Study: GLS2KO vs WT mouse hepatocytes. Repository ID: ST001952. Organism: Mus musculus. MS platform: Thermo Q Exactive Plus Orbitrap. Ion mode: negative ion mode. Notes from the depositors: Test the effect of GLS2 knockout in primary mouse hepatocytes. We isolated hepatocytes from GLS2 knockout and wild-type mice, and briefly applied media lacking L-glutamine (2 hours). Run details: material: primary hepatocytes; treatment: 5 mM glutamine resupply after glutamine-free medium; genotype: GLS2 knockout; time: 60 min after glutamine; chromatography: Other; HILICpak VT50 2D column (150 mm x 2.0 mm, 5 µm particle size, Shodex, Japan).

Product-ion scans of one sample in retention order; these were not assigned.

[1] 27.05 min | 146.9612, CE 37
56.6251; 251 / 58.5114; 218
72.1105; 1000 / 86.1861; 249
87.5566; 231 / 120.9097; 269
121.8157; 302 / 138.2950; 263

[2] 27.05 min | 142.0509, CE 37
57.1316; 802 / 62.1364; 855
62.5627; 850 / 65.7107; 829
66.4484; 896 / 83.5409; 945
87.7644; 1000 / 95.9169; 908
101.7582; 976 / 116.5634; 902
125.0660; 892

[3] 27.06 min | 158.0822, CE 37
71.5879; 313 / 71.5914; 1000
72.0456; 600 / 113.3723; 330
158.0821; 378

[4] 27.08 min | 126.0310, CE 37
71.0522; 914 / 91.4101; 169
126.0310; 1000

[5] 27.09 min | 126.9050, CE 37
126.9052; 1000

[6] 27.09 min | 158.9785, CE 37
75.0837; 41 / 82.9803; 49
102.9888; 572 / 130.9837; 1000

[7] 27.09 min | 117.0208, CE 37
73.0296; 834 / 90.0100; 150
117.0206; 1000

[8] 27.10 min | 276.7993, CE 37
126.9051; 1000 / 276.7996; 935

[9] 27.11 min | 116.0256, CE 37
59.8972; 84 / 73.0294; 1000
81.0052; 79 / 87.0533; 91
88.9713; 99 / 90.0098; 376

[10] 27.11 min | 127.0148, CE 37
126.9050; 1000 / 127.0492; 6

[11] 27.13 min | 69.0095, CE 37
50.6558; 30 / 51.0068; 38
57.4763; 25 / 64.0805; 27
69.0095; 1000

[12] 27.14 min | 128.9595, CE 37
82.0277; 879 / 82.6271; 840
85.0293; 1000

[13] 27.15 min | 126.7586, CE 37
126.9050; 1000 / 127.0515; 5

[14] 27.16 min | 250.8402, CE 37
100.9462; 1000 / 126.9051; 116
250.8408; 157

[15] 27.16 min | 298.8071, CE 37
69.9184; 170 / 78.2084; 178
87.2212; 170 / 112.8185; 172
126.9048; 1000 / 259.9449; 186

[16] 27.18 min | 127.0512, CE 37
126.9050; 1000

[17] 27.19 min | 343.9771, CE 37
53.7864; 93 / 71.1915; 83
72.9549; 117 / 98.9489; 1000
126.9055; 118 / 190.6073; 87
209.3227; 86

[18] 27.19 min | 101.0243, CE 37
84.9512; 1000

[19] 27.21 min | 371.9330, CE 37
126.9050; 1000

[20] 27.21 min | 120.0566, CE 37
65.0144; 59 / 72.9268; 65
120.0568; 1000

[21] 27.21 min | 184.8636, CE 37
102.0482; 72 / 126.9049; 1000
184.8634; 407

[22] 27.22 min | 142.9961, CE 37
50.8777; 109 / 72.9261; 109
75.0087; 1000 / 82.2001; 116
83.8390; 111

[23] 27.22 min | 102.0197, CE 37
50.9162; 1000

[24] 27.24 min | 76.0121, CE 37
72.7163; 119 / 76.0121; 1000

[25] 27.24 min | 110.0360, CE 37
74.0125; 1000

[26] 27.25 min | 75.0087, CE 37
72.9932; 65 / 75.0088; 1000

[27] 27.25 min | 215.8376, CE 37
59.0718; 68 / 126.9052; 586
173.0483; 79 / 215.8378; 1000

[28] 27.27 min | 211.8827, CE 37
71.0938; 120 / 126.9051; 1000
211.8833; 97

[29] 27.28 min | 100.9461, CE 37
84.9511; 45 / 100.9461; 1000

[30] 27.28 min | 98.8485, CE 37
82.9541; 1000

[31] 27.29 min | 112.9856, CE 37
51.0721; 41 / 68.9958; 1000
72.3439; 88 / 99.8972; 46

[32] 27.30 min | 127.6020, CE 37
78.0068; 1000 / 103.1249; 873

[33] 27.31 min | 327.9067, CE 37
126.9050; 1000

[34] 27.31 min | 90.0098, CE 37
90.0099; 1000

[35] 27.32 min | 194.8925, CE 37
126.9052; 1000

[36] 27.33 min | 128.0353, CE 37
68.6370; 108 / 72.3568; 216
74.0637; 124 / 84.0457; 138
128.0352; 1000

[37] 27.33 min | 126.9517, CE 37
126.9049; 1000 / 127.0485; 9

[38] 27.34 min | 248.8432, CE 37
98.9491; 1000 / 126.9050; 107
248.8435; 176

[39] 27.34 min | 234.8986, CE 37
69.0449; 44 / 85.0043; 296
126.9052; 1000 / 190.1616; 51

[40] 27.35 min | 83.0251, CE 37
66.7281; 23 / 71.1109; 110
71.1149; 49 / 83.0251; 1000
